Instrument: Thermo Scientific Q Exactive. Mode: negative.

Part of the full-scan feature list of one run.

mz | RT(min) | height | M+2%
251.003 | 13.52 | 1.1e5 | -
784.149 | 13.54 | 8.0e5 | 10
288.109 | 13.54 | 5.9e5 | -
347.102 | 13.54 | 3.6e5 | -
174.040 | 13.54 | 3.3e5 | -
74.004 | 13.54 | 2.9e5 | -
103.040 | 13.54 | 2.7e5 | -
355.018 | 13.54 | 2.6e5 | -
336.050 | 13.54 | 2.2e5 | -
85.029 | 13.54 | 1.7e5 | -
193.065 | 13.54 | 1.3e5 | -
522.027 | 13.54 | 1.1e5 | -
167.011 | 13.54 | 1.1e5 | -
156.030 | 13.54 | 1.1e5 | -
145.005 | 13.56 | 4.8e5 | -
367.056 | 13.56 | 4.6e5 | -
227.064 | 13.56 | 3.9e5 | -
471.082 | 13.56 | 3.7e5 | -
177.040 | 13.56 | 2.8e5 | -
145.119 | 13.56 | 2.7e5 | -
260.058 | 13.56 | 2.2e5 | -
74.045 | 13.56 | 1.9e5 | -
231.062 | 13.56 | 1.8e5 | -
290.124 | 13.56 | 1.6e5 | -
125.035 | 13.56 | 1.5e5 | -
260.071 | 13.56 | 1.3e5 | -
314.097 | 13.56 | 1.3e5 | -
94.972 | 13.56 | 1.3e5 | -
324.050 | 13.56 | 1.2e5 | -
555.977 | 13.59 | 7.6e5 | 31
236.987 | 13.59 | 7.4e5 | -
664.116 | 13.59 | 6.3e5 | -
166.082 | 13.59 | 3.6e5 | -
438.082 | 13.59 | 3.6e5 | -
146.059 | 13.59 | 3.1e5 | -
249.055 | 13.59 | 2.8e5 | -
101.072 | 13.59 | 2.4e5 | -
401.129 | 13.59 | 2.4e5 | -
191.019 | 13.59 | 2.0e5 | -
258.073 | 13.59 | 1.7e5 | -
291.131 | 13.59 | 1.5e5 | -
286.050 | 13.59 | 1.3e5 | -
122.067 | 13.59 | 1.3e5 | -
279.034 | 13.61 | 3.5e5 | -
74.044 | 13.61 | 3.0e5 | -
165.948 | 13.61 | 2.4e5 | -
808.117 | 13.61 | 2.3e5 | -
74.004 | 13.61 | 1.9e5 | -
341.108 | 13.61 | 1.6e5 | -
229.011 | 13.61 | 1.4e5 | -
337.058 | 13.64 | 3.9e5 | -
394.135 | 13.64 | 3.0e5 | -
262.093 | 13.64 | 2.9e5 | -
235.991 | 13.64 | 2.5e5 | -
382.099 | 13.64 | 2.5e5 | -
228.099 | 13.64 | 1.1e5 | -
109.040 | 13.64 | 1.1e5 | -
386.033 | 13.67 | 7.4e5 | -
72.993 | 13.67 | 7.3e5 | -
288.066 | 13.67 | 4.4e5 | -
635.143 | 13.67 | 3.6e5 | -
245.046 | 13.67 | 2.6e5 | -
386.969 | 13.67 | 2.4e5 | -
199.055 | 13.67 | 2.0e5 | -
290.981 | 13.67 | 2.0e5 | -
383.114 | 13.67 | 2.0e5 | -
335.042 | 13.67 | 1.9e5 | -
455.097 | 13.67 | 1.8e5 | -
267.072 | 13.67 | 1.7e5 | -
280.013 | 13.67 | 1.6e5 | -
115.043 | 13.67 | 1.5e5 | -
113.024 | 13.67 | 1.4e5 | -
353.018 | 13.67 | 1.3e5 | -
440.097 | 13.67 | 1.3e5 | -
268.049 | 13.67 | 1.2e5 | -
98.024 | 13.70 | 5.9e5 | -
154.062 | 13.70 | 5.1e5 | -
168.027 | 13.70 | 3.7e5 | -
147.043 | 13.70 | 3.5e5 | -
274.025 | 13.70 | 3.4e5 | -
254.078 | 13.70 | 2.4e5 | -
100.040 | 13.70 | 2.4e5 | -
129.067 | 13.70 | 2.0e5 | -
130.051 | 13.70 | 2.0e5 | -
611.144 | 13.70 | 1.6e5 | -
315.081 | 13.70 | 1.5e5 | -
306.907 | 13.70 | 1.5e5 | -
228.049 | 13.70 | 1.5e5 | -
475.111 | 13.70 | 1.4e5 | -
210.088 | 13.70 | 1.4e5 | -
293.099 | 13.70 | 1.1e5 | -
267.036 | 13.70 | 1.1e5 | -
78.959 | 13.70 | 1.1e5 | -
306.253 | 13.73 | 4.8e5 | -
521.131 | 13.73 | 4.7e5 | -
146.104 | 13.73 | 3.8e5 | -
563.178 | 13.73 | 3.6e5 | -
403.148 | 13.73 | 3.6e5 | -
104.001 | 13.73 | 3.2e5 | -
766.107 | 13.73 | 2.5e5 | -
114.964 | 13.73 | 1.6e5 | -
186.038 | 13.73 | 1.5e5 | -
102.023 | 13.73 | 1.4e5 | -
264.966 | 13.73 | 1.4e5 | -
218.103 | 13.73 | 1.4e5 | -
399.045 | 13.73 | 1.3e5 | -
228.036 | 13.73 | 1.3e5 | -
289.177 | 13.73 | 1.2e5 | -
157.087 | 13.73 | 1.1e5 | -
276.108 | 13.75 | 3.3e5 | -
651.115 | 13.75 | 2.6e5 | -
563.123 | 13.75 | 2.6e5 | -
88.988 | 13.75 | 1.8e5 | -
136.021 | 13.75 | 1.2e5 | -
440.132 | 13.78 | 7.7e5 | -
184.001 | 13.78 | 7.2e5 | -
244.022 | 13.78 | 4.1e5 | -
361.138 | 13.78 | 2.0e5 | -
292.072 | 13.78 | 2.0e5 | -
289.044 | 13.78 | 1.9e5 | -
175.036 | 13.78 | 1.4e5 | -
131.981 | 13.78 | 1.1e5 | -
157.052 | 13.81 | 7.8e5 | -
414.093 | 13.81 | 3.9e5 | -
142.051 | 13.81 | 2.1e5 | -
145.050 | 13.81 | 1.9e5 | -
401.528 | 13.81 | 1.7e5 | -
336.050 | 13.81 | 1.6e5 | -
114.019 | 13.81 | 1.3e5 | -
312.025 | 13.84 | 9.0e5 | -
281.978 | 13.84 | 4.3e5 | -
198.017 | 13.84 | 4.3e5 | -
230.007 | 13.84 | 3.1e5 | -
353.077 | 13.84 | 3.0e5 | -
116.035 | 13.84 | 1.6e5 | -
136.088 | 13.84 | 1.6e5 | -
203.067 | 13.84 | 1.6e5 | -
258.038 | 13.84 | 1.6e5 | -
180.078 | 13.84 | 1.5e5 | -
335.065 | 13.84 | 1.5e5 | -
79.957 | 13.84 | 1.5e5 | -
470.142 | 13.84 | 1.4e5 | -
247.093 | 13.84 | 1.3e5 | -
132.079 | 13.84 | 1.3e5 | -
304.115 | 13.86 | 8.6e5 | -
93.046 | 13.86 | 7.5e5 | -
158.938 | 13.86 | 6.9e5 | -
120.012 | 13.86 | 6.1e5 | -
112.937 | 13.86 | 5.8e5 | -
281.107 | 13.86 | 5.0e5 | -
247.033 | 13.86 | 4.9e5 | -
381.988 | 13.86 | 4.8e5 | -
110.072 | 13.86 | 4.2e5 | -
104.069 | 13.86 | 3.9e5 | -
442.009 | 13.86 | 3.0e5 | -
243.038 | 13.86 | 3.0e5 | -
137.035 | 13.86 | 2.0e5 | -
204.986 | 13.86 | 1.9e5 | -
410.002 | 13.86 | 1.9e5 | -
106.039 | 13.86 | 1.9e5 | -
261.049 | 13.86 | 1.8e5 | -
169.986 | 13.86 | 1.8e5 | -
145.098 | 13.86 | 1.7e5 | -
295.994 | 13.86 | 1.5e5 | -
361.040 | 13.86 | 1.4e5 | -
391.033 | 13.86 | 1.2e5 | -
203.991 | 13.86 | 1.1e5 | -
317.086 | 13.86 | 1.1e5 | -
267.963 | 13.90 | 8.8e5 | 13
644.029 | 13.90 | 7.9e5 | 11
224.165 | 13.90 | 4.5e5 | -
370.042 | 13.90 | 3.9e5 | -
342.070 | 13.90 | 3.5e5 | -
268.947 | 13.90 | 3.1e5 | -
379.144 | 13.90 | 3.1e5 | -
457.020 | 13.90 | 2.8e5 | -
365.939 | 13.90 | 2.4e5 | -
479.965 | 13.90 | 2.4e5 | -
299.989 | 13.90 | 2.1e5 | -
263.097 | 13.90 | 2.0e5 | -
337.945 | 13.90 | 1.6e5 | -
310.021 | 13.90 | 1.4e5 | -
301.947 | 13.90 | 1.3e5 | -
468.019 | 13.90 | 1.3e5 | -
297.060 | 13.90 | 1.2e5 | -
235.181 | 13.90 | 1.2e5 | -
216.028 | 13.92 | 7.1e5 | -
110.985 | 13.92 | 6.4e5 | -
302.533 | 13.92 | 3.5e5 | -
208.962 | 13.92 | 2.7e5 | -
397.966 | 13.92 | 2.0e5 | -
742.006 | 13.92 | 1.9e5 | -
463.916 | 13.92 | 1.3e5 | -
440.047 | 13.92 | 1.2e5 | -
350.016 | 13.92 | 1.1e5 | -
681.985 | 13.92 | 1.1e5 | -
252.039 | 13.95 | 5.7e5 | -
143.970 | 13.95 | 4.1e5 | -
172.001 | 13.95 | 3.7e5 | -
784.786 | 13.95 | 2.1e5 | -
